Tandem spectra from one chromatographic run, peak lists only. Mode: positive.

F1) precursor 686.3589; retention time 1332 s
peaks = [(340.999,12),(355.161,19),(357.243,15),(425.312,9),(429.064,49),(430.116,25),(431.085,100),(468.176,10),(485.807,10),(546.597,10),(565.591,10),(566.929,12),(601.235,10),(627.696,14),(650.243,12),(667.357,21),(668.530,36),(669.525,63)]

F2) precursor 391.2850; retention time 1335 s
peaks = [(113.116,28),(148.979,75),(166.991,19),(195.132,10),(251.008,65),(261.026,21),(279.142,100),(331.206,3),(373.203,8)]

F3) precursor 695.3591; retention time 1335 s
peaks = [(184.035,42),(345.249,27),(391.355,35),(531.371,28),(591.494,29),(597.590,100),(602.596,31),(607.611,26),(610.334,54),(631.994,47),(633.547,26),(635.287,95),(639.288,32),(653.654,51),(654.814,26),(663.271,30),(677.430,84),(678.284,68)]

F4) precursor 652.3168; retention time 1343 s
peaks = [(211.215,31),(251.149,45),(296.295,21),(309.108,27),(324.078,60),(354.277,33),(477.205,23),(519.214,25),(583.440,32),(592.280,27),(595.283,34),(606.614,31),(607.325,31),(610.041,85),(633.876,100),(634.525,44),(635.438,22),(643.392,78)]

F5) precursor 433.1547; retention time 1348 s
peaks = [(98.984,100),(208.953,24),(210.950,33),(212.947,3),(244.997,4),(320.919,6),(321.029,5),(322.916,6),(377.092,20),(433.154,26)]

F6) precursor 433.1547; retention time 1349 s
peaks = [(208.914,7),(210.884,11),(318.923,15),(320.933,100),(322.025,4),(322.904,80),(323.925,2),(377.089,97),(378.024,3),(415.379,8),(416.415,2)]

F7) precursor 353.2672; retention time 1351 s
peaks = [(83.042,14),(111.148,33),(123.137,42),(137.165,30),(165.149,66),(191.189,45),(197.198,17),(205.231,22),(211.216,26),(221.268,43),(231.272,11),(233.227,25),(271.268,15),(275.020,18),(297.168,14),(309.296,19),(317.364,100),(321.204,22)]

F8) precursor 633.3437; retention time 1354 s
peaks = [(187.177,16),(293.229,23),(342.247,24),(415.385,21),(421.367,25),(505.367,20),(511.469,23),(538.155,17),(547.884,17),(559.752,30),(573.116,19),(577.254,67),(589.386,16),(597.308,68),(604.099,16),(615.410,100),(616.291,27),(621.139,40)]

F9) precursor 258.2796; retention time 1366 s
peaks = [(90.104,7),(150.023,2),(165.051,3),(170.046,3),(183.942,3),(187.992,3),(190.117,6),(198.197,8),(199.170,4),(199.958,2),(202.987,10),(212.005,2),(213.054,3),(215.107,3),(216.182,7),(240.214,100),(241.059,50)]

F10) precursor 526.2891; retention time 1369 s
peaks = [(104.107,8),(105.110,3),(106.050,2),(167.980,31),(184.073,16),(185.077,6),(185.990,4),(186.078,5),(199.133,2),(239.047,3),(240.050,2),(283.263,3),(465.235,100),(470.121,11),(483.246,6),(526.288,39)]

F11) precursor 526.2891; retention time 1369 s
peaks = [(167.926,3),(184.032,2),(341.294,3),(465.239,100),(470.178,6),(507.400,3),(508.330,31),(509.411,5)]

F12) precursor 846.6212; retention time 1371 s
peaks = [(464.501,7),(465.383,10),(526.406,8),(564.188,7),(581.025,10),(631.382,7),(639.667,14),(661.683,100),(745.518,11),(759.445,11),(783.743,9),(785.648,17),(786.421,13),(787.711,13),(816.149,13),(828.629,57),(829.666,19),(830.958,6)]

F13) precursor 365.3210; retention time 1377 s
peaks = [(161.211,22),(199.108,26),(201.108,62),(203.209,26),(213.174,39),(215.189,23),(227.221,23),(229.243,27),(241.205,21),(253.253,20),(255.193,100),(267.312,22),(269.261,28),(281.228,27),(283.318,44),(295.302,25),(309.235,52),(323.292,25)]

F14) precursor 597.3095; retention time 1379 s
peaks = [(219.139,25),(269.338,20),(283.100,18),(413.297,14),(455.196,29),(492.161,30),(499.602,18),(506.449,21),(523.958,14),(537.057,56),(541.373,34),(556.361,15),(561.520,21),(578.596,26),(579.613,88),(580.523,100),(585.946,19),(588.947,16)]

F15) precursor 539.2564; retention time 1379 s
peaks = [(131.075,3),(159.020,36),(174.940,13),(231.025,31),(253.074,16),(287.072,3),(483.183,100)]

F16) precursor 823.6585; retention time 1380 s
peaks = [(285.059,13),(423.138,15),(439.456,14),(627.141,18),(640.598,16),(641.501,14),(679.543,19),(693.470,14),(725.677,52),(734.684,15),(738.617,14),(762.445,18),(763.338,25),(764.632,100),(766.341,14),(770.325,14),(805.545,56),(806.484,67)]

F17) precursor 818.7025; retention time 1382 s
peaks = [(184.019,45),(185.123,11),(508.601,14),(631.683,10),(633.602,98),(720.654,29),(731.577,26),(755.734,14),(756.938,14),(757.587,12),(759.601,71),(760.566,18),(771.601,10),(774.544,11),(782.679,19),(800.641,100),(801.593,71),(804.878,20)]

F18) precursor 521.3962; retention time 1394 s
peaks = [(249.031,6),(283.250,8),(295.110,12),(309.101,18),(313.114,21),(323.179,10),(327.139,25),(399.112,14),(425.280,7),(436.116,15),(443.439,14),(447.396,11),(461.225,27),(462.172,12),(475.248,7),(486.337,8),(503.287,100),(504.402,54)]

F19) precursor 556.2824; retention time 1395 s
peaks = [(201.132,35),(223.276,11),(283.190,4),(297.213,4),(311.287,100),(371.300,11),(381.256,18),(415.384,5),(451.259,8),(458.251,6),(469.448,13),(496.216,4),(497.258,5),(498.407,6),(513.487,5),(538.335,48),(539.370,82),(547.659,13)]

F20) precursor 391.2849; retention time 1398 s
peaks = [(71.063,7),(113.044,29),(148.961,75),(149.846,2),(167.050,17),(195.132,2),(250.985,14),(261.019,21),(279.102,100),(373.258,7)]

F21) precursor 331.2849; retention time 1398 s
peaks = [(97.918,15),(98.984,100),(99.959,14),(108.044,70),(124.889,16),(144.179,15),(146.020,14),(174.989,17),(203.105,21),(306.952,17),(313.327,37)]

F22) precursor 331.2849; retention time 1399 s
peaks = [(108.066,4),(175.076,14),(191.119,8),(199.089,8),(233.110,5),(235.284,6),(237.194,4),(243.232,16),(251.203,6),(252.965,6),(255.040,13),(257.154,4),(274.979,9),(289.302,12),(299.119,6),(303.226,10),(304.000,12),(313.306,100)]

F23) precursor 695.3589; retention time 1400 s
peaks = [(184.070,93),(286.179,36),(290.981,39),(439.162,75),(457.282,48),(565.479,60),(597.566,55),(610.500,48),(613.370,36),(626.249,50),(634.545,83),(651.067,37),(652.545,70),(659.082,46),(677.206,100),(677.963,44),(678.620,47),(686.386,73)]

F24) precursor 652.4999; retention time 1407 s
peaks = [(309.231,26),(514.542,4),(634.493,7),(635.479,100),(636.329,5)]

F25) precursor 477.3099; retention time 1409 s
peaks = [(139.151,7),(291.310,10),(301.363,14),(395.084,7),(403.202,27),(415.317,8),(417.273,21),(419.190,8),(421.218,10),(432.711,8),(435.307,12),(436.171,8),(441.338,20),(442.298,8),(448.244,8),(449.195,9),(459.355,100),(460.294,99)]

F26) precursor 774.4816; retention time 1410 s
peaks = [(184.033,100),(300.807,4),(309.182,3),(424.295,4),(514.405,5),(537.672,6),(556.379,4),(589.491,8),(591.159,4),(657.202,4),(676.600,7),(701.527,5),(707.709,5),(718.477,5),(730.226,4),(756.557,14),(757.652,14),(766.217,4)]

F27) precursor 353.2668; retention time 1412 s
peaks = [(123.153,22),(125.112,10),(151.121,45),(159.038,8),(165.148,18),(191.096,12),(193.167,15),(209.170,9),(211.189,11),(265.216,17),(282.104,9),(287.350,18),(293.284,22),(307.190,13),(308.370,15),(317.305,44),(335.255,100),(336.314,43)]

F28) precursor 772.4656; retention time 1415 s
peaks = [(183.969,100),(336.242,4),(447.444,3),(518.437,3),(653.690,3),(658.469,5),(684.421,4),(685.580,4),(701.185,3),(710.213,4),(712.527,9),(713.476,4),(714.603,4),(716.319,5),(742.343,4),(754.599,13),(755.512,7),(763.479,6)]

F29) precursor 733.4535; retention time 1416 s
peaks = [(124.938,3),(125.000,4),(135.081,8),(151.076,3),(164.920,2),(184.073,100),(185.077,12),(189.126,3),(191.143,10),(360.838,5),(419.852,18),(478.866,4),(616.070,2)]

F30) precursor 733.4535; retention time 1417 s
peaks = [(184.006,100),(477.163,14),(478.544,43),(547.107,18),(548.570,12),(587.568,12),(609.386,14),(635.026,14),(672.285,12),(673.252,16),(675.378,30),(677.482,23),(689.416,13),(690.403,12),(701.496,21),(707.157,13),(715.404,79),(716.290,11)]

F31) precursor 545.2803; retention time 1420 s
peaks = [(435.178,100),(445.341,3),(487.219,2),(489.164,5),(526.654,2),(527.447,9),(528.348,3)]

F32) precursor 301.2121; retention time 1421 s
peaks = [(109.076,5),(155.180,5),(175.228,9),(179.153,6),(203.107,10),(213.221,7),(219.193,4),(240.299,11),(241.211,20),(243.129,7),(248.199,5),(255.213,25),(256.080,5),(270.308,14),(273.178,4),(281.192,6),(283.272,100),(284.273,12)]

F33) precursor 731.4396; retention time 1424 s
peaks = [(184.056,56),(461.322,10),(475.088,14),(475.786,13),(477.182,10),(545.368,11),(569.379,10),(669.459,11),(670.530,9),(671.529,35),(675.367,21),(686.470,11),(688.383,10),(689.098,10),(706.205,12),(713.223,100),(715.158,12),(722.200,12)]

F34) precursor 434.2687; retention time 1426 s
peaks = [(98.984,7),(120.982,7),(121.978,2),(137.001,36),(138.993,7),(162.009,75),(163.004,14),(178.027,100),(179.035,43),(179.995,2),(210.950,2)]

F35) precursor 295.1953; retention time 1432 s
peaks = [(97.102,5),(123.121,10),(178.973,5),(193.125,12),(199.165,12),(207.070,10),(209.097,8),(211.127,6),(217.163,20),(221.173,15),(235.278,9),(237.002,6),(249.150,9),(253.090,26),(259.309,22),(267.260,11),(277.174,100),(278.159,14)]

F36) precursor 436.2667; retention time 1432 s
peaks = [(98.984,37),(122.980,7),(138.999,36),(140.991,7),(162.009,4),(164.007,74),(165.002,19),(165.031,6),(179.026,4),(180.026,100),(181.033,44),(183.042,20),(184.045,10),(210.950,8),(212.947,5),(229.002,34),(230.006,12),(380.112,4)]

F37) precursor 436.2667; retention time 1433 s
peaks = [(138.959,13),(163.931,23),(179.919,82),(181.045,11),(183.013,8),(228.924,98),(229.924,46),(322.941,22),(323.922,10),(324.839,20),(376.342,9),(377.290,12),(379.024,19),(380.062,100),(381.063,7),(391.102,10),(418.315,31),(419.299,16)]

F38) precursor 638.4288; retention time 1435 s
peaks = [(145.961,6),(196.034,5),(218.037,5),(225.021,6),(301.213,9),(338.025,6),(380.315,14),(394.085,9),(395.092,7),(399.942,7),(404.920,6),(426.019,6),(481.685,6),(526.178,12),(527.185,30),(582.246,21),(583.247,100)]

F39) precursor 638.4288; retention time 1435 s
peaks = [(380.386,3),(527.429,2),(581.305,2),(582.353,20),(583.250,100),(621.484,4)]

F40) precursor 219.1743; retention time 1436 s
peaks = [(97.104,14),(135.108,17),(159.087,38),(162.192,15),(163.128,31),(188.160,15),(201.191,100)]

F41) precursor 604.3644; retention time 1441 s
peaks = [(165.967,6),(167.006,2),(168.023,1),(219.216,1),(220.277,1),(221.243,1),(241.140,1),(265.261,1),(384.126,9),(385.242,19),(386.208,14),(387.124,1),(530.640,1),(544.226,1),(586.856,1),(604.373,100)]

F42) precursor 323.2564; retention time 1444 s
peaks = [(125.012,2),(209.176,3),(210.206,6),(211.171,6),(213.107,4),(224.110,3),(235.027,3),(255.129,3),(263.285,2),(277.220,6),(279.246,3),(281.052,4),(292.194,3),(305.027,29),(305.729,7),(308.992,5),(321.073,27),(323.255,100)]

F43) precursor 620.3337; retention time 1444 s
peaks = [(349.382,15),(365.116,11),(425.519,18),(440.506,16),(441.705,14),(475.456,11),(491.135,11),(494.381,25),(498.298,11),(533.396,32),(535.152,13),(564.207,31),(565.267,100),(577.179,16),(601.738,18),(602.647,13),(603.346,15),(608.094,21)]

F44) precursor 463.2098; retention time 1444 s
peaks = [(207.975,4),(208.984,4),(222.977,2),(223.978,11),(224.979,100),(235.205,2),(459.177,8),(461.193,23),(463.209,46)]

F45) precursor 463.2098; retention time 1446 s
peaks = [(207.006,4),(241.185,6),(307.278,4),(389.351,5),(401.425,4),(403.346,9),(405.328,10),(407.143,15),(417.498,5),(419.212,5),(421.155,7),(443.251,4),(444.397,12),(445.326,65),(446.334,15),(459.395,4),(460.290,19),(461.202,100)]

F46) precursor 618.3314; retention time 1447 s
peaks = [(304.288,70),(341.374,23),(382.218,26),(384.169,52),(400.248,21),(407.693,24),(410.171,36),(493.135,31),(529.254,46),(531.428,36),(556.018,23),(559.096,62),(562.358,93),(586.229,32),(587.729,100),(597.277,42),(600.362,66),(601.844,60)]

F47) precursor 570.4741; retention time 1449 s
peaks = [(215.075,47),(311.287,100),(312.353,3),(483.282,4),(514.158,3),(552.443,4),(553.384,2)]

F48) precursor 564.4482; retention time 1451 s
peaks = [(309.309,11),(369.069,2),(392.406,8),(446.119,2),(476.128,5),(479.373,2),(506.492,2),(514.685,2),(532.437,3),(534.307,3),(546.324,21),(547.367,100),(548.169,4)]

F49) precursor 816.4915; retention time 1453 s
peaks = [(183.214,13),(184.051,65),(505.246,13),(560.610,15),(562.229,11),(631.699,50),(700.538,15),(714.474,12),(731.406,19),(756.099,18),(757.651,43),(772.366,13),(780.791,14),(784.400,22),(789.361,16),(798.593,100),(799.643,15),(807.052,34)]

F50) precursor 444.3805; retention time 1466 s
peaks = [(207.205,10),(301.258,13),(311.228,69),(312.115,14),(323.225,10),(341.219,36),(348.881,7),(359.902,9),(363.218,11),(367.129,17),(373.215,9),(384.327,10),(388.927,13),(400.934,10),(409.352,11),(416.831,11),(426.319,52),(427.227,100)]

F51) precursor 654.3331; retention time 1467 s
peaks = [(228.071,13),(253.130,13),(313.166,13),(397.271,36),(398.210,47),(536.522,16),(554.852,14),(569.243,26),(577.256,13),(593.572,16),(598.273,69),(608.376,17),(610.616,18),(612.310,12),(633.792,18),(636.518,100),(637.522,25),(642.260,14)]

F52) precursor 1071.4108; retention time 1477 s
peaks = [(212.830,4),(255.816,4),(287.109,14),(304.939,14),(347.082,15),(384.298,4),(394.369,3),(433.119,77),(479.081,36),(495.704,4),(511.106,100),(527.831,4),(529.117,6),(640.311,4),(646.100,4),(1017.505,4),(1047.774,4),(1067.201,4)]

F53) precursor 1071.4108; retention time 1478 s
peaks = [(433.091,28),(479.136,11),(511.149,80),(567.116,71),(752.789,2),(881.394,4),(927.302,7),(937.485,3),(959.276,40),(959.897,2),(983.328,14),(984.513,2),(1012.875,3),(1013.775,2),(1015.378,100),(1034.947,3),(1039.407,4),(1056.810,2)]

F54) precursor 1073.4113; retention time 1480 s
peaks = [(95.956,5),(118.961,5),(289.105,7),(306.938,16),(349.081,14),(433.121,7),(435.117,72),(460.418,5),(481.079,42),(511.107,17),(512.112,10),(513.106,100),(661.549,6),(686.670,5),(704.874,6),(709.189,5),(731.808,7),(954.471,6)]

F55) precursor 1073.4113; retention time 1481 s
peaks = [(434.275,7),(435.201,25),(481.151,10),(511.172,10),(512.100,8),(513.153,61),(567.232,7),(568.221,14),(569.223,59),(883.528,6),(929.459,7),(960.576,4),(961.348,35),(962.046,3),(985.314,16),(988.499,4),(1016.447,4),(1017.409,100)]

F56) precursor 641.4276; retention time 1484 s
peaks = [(256.245,25),(355.164,40),(447.240,22),(513.332,23),(521.199,16),(553.336,20),(559.316,21),(568.820,16),(581.286,74),(583.360,35),(584.349,54),(585.155,100),(599.252,24),(599.970,25),(604.557,26),(614.094,18),(623.445,69),(624.402,17)]

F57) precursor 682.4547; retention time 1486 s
peaks = [(426.171,16),(455.483,20),(510.326,16),(588.390,18),(597.330,30),(606.502,16),(622.424,62),(623.436,27),(624.535,23),(626.666,20),(628.357,18),(630.025,15),(638.495,20),(646.324,24),(658.083,19),(664.336,100),(665.499,59),(673.244,26)]

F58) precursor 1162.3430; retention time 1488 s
peaks = [(524.026,6),(599.968,5),(601.013,13),(602.031,76),(602.656,3),(656.105,12),(657.996,100),(847.672,3),(933.436,3),(979.602,6),(1013.574,5),(1077.900,5),(1079.373,22),(1100.432,4),(1101.568,8),(1135.221,7),(1142.906,5),(1153.750,8)]

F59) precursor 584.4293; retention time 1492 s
peaks = [(184.019,21),(219.148,33),(220.143,25),(229.146,45),(311.362,100),(371.188,32),(401.657,8),(507.386,11),(524.276,22),(525.461,39),(526.330,31),(528.238,7),(541.398,10),(549.350,12),(565.522,10),(566.441,62),(567.474,83),(576.400,8)]

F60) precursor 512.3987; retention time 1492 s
peaks = [(104.107,100),(105.110,35),(106.111,5),(125.000,4),(184.073,16),(185.077,6),(186.078,4),(451.247,3),(512.397,59)]

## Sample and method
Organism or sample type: Homo sapiens
MS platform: LTQ Orbitrap Velos
This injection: method: lipidomics LC-MS/MS, positive mode, C18 column, LTQ Orbitrap Velos; material: cultured lung cells, lipid extract; time: 24 h; strain: Calu-3; extract: MPLEx chloroform/methanol, organic phase (lipids); treatment: mock infection
Data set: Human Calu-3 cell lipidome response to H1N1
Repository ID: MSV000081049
